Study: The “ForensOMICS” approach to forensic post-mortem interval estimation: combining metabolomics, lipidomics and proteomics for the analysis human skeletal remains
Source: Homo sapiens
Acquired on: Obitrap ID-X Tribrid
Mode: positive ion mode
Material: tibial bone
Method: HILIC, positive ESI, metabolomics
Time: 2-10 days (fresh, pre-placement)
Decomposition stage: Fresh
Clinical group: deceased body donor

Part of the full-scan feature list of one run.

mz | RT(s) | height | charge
597.7493 | 49 | 8.9e4 | -
553.0188 | 49 | 8.0e4 | -
582.3692 | 49 | 7.4e4 | -
688.4328 | 49 | 7.3e4 | -
685.5630 | 49 | 7.1e4 | -
923.6359 | 49 | 7.1e4 | 2
921.6887 | 49 | 6.2e4 | -
815.0759 | 49 | 6.0e4 | -
422.3834 | 49 | 5.3e4 | -
580.9291 | 49 | 5.1e4 | -
583.0739 | 54 | 6.6e4 | -
666.1294 | 54 | 5.2e4 | -
173.4594 | 59 | 2.5e5 | -
173.4617 | 62 | 2.0e5 | -
173.4615 | 77 | 2.2e5 | -
474.2899 | 77 | 5.5e4 | -
173.4579 | 80 | 8.3e4 | -
611.3863 | 80 | 6.9e4 | -
494.3177 | 80 | 5.7e4 | -
173.4603 | 84 | 2.4e5 | -
775.9839 | 85 | 8.5e4 | -
567.6945 | 85 | 5.9e4 | -
626.0615 | 85 | 5.6e4 | -
611.7198 | 85 | 5.3e4 | -
627.1000 | 87 | 6.0e4 | -
519.3751 | 89 | 5.9e4 | -
538.3431 | 90 | 5.9e4 | -
612.4243 | 90 | 5.8e4 | -
519.0407 | 90 | 5.3e4 | -
893.7201 | 95 | 6.3e4 | -
935.7293 | 95 | 6.0e4 | -
930.7728 | 96 | 3.6e5 | -
920.7507 | 96 | 2.7e5 | -
948.7832 | 96 | 2.6e5 | -
922.7682 | 96 | 2.6e5 | -
724.5142 | 96 | 2.4e5 | -
792.6684 | 96 | 2.0e5 | -
946.7672 | 96 | 1.9e5 | 1
886.7457 | 96 | 1.7e5 | -
736.5410 | 96 | 1.6e5 | 1
902.7413 | 96 | 1.4e5 | -
833.2389 | 96 | 1.3e5 | -
877.7267 | 96 | 1.2e5 | -
911.7285 | 96 | 1.1e5 | -
912.7605 | 96 | 1.1e5 | 1
876.7248 | 96 | 9.7e4 | -
707.4924 | 96 | 9.7e4 | -
597.7495 | 96 | 9.3e4 | -
928.7563 | 96 | 9.2e4 | -
750.5200 | 96 | 9.1e4 | -
894.7327 | 96 | 8.3e4 | -
944.7522 | 96 | 7.9e4 | -
958.8050 | 96 | 7.9e4 | -
960.8194 | 96 | 7.9e4 | -
918.7344 | 96 | 7.9e4 | -
305.1560 | 96 | 7.7e4 | -
794.6819 | 96 | 7.6e4 | 1
951.7231 | 96 | 6.7e4 | -
939.7631 | 96 | 6.7e4 | -
776.2299 | 96 | 6.2e4 | -
850.7082 | 96 | 6.0e4 | -
764.5698 | 96 | 5.5e4 | -
564.0706 | 96 | 5.1e4 | -
750.4047 | 96 | 2.0e5 | -
752.4046 | 96 | 1.2e5 | -
767.6563 | 96 | 9.4e4 | -
861.7344 | 96 | 6.9e4 | -
688.1990 | 96 | 5.6e4 | -
790.6537 | 96 | 5.2e4 | -
934.6371 | 97 | 3.5e5 | 1
834.2357 | 97 | 9.6e4 | -
793.6718 | 97 | 9.4e4 | -
887.7491 | 97 | 8.3e4 | -
834.7156 | 97 | 8.2e4 | -
907.2568 | 97 | 7.2e4 | 1
706.4930 | 97 | 7.2e4 | -
738.6219 | 97 | 7.1e4 | -
782.6473 | 98 | 3.6e5 | 1
862.7463 | 98 | 3.5e5 | 1
758.2193 | 98 | 3.0e5 | 1
808.6632 | 98 | 2.9e5 | 1
880.7536 | 98 | 2.5e5 | -
931.7762 | 98 | 2.4e5 | -
878.7400 | 98 | 2.3e5 | -
534.0500 | 98 | 2.3e5 | -
824.6579 | 98 | 2.2e5 | -
879.7423 | 98 | 2.2e5 | -
924.7884 | 98 | 2.2e5 | -
780.6322 | 98 | 1.9e5 | 1
607.3890 | 98 | 1.9e5 | -
766.6528 | 98 | 1.9e5 | -
855.7400 | 98 | 1.8e5 | 1
568.3983 | 98 | 1.8e5 | -
796.6270 | 98 | 1.7e5 | 1
607.0930 | 98 | 1.5e5 | -
851.7103 | 98 | 1.5e5 | 1
921.7527 | 98 | 1.5e5 | -
822.6418 | 98 | 1.5e5 | -
951.8009 | 98 | 1.5e5 | -
860.7306 | 98 | 1.5e5 | -
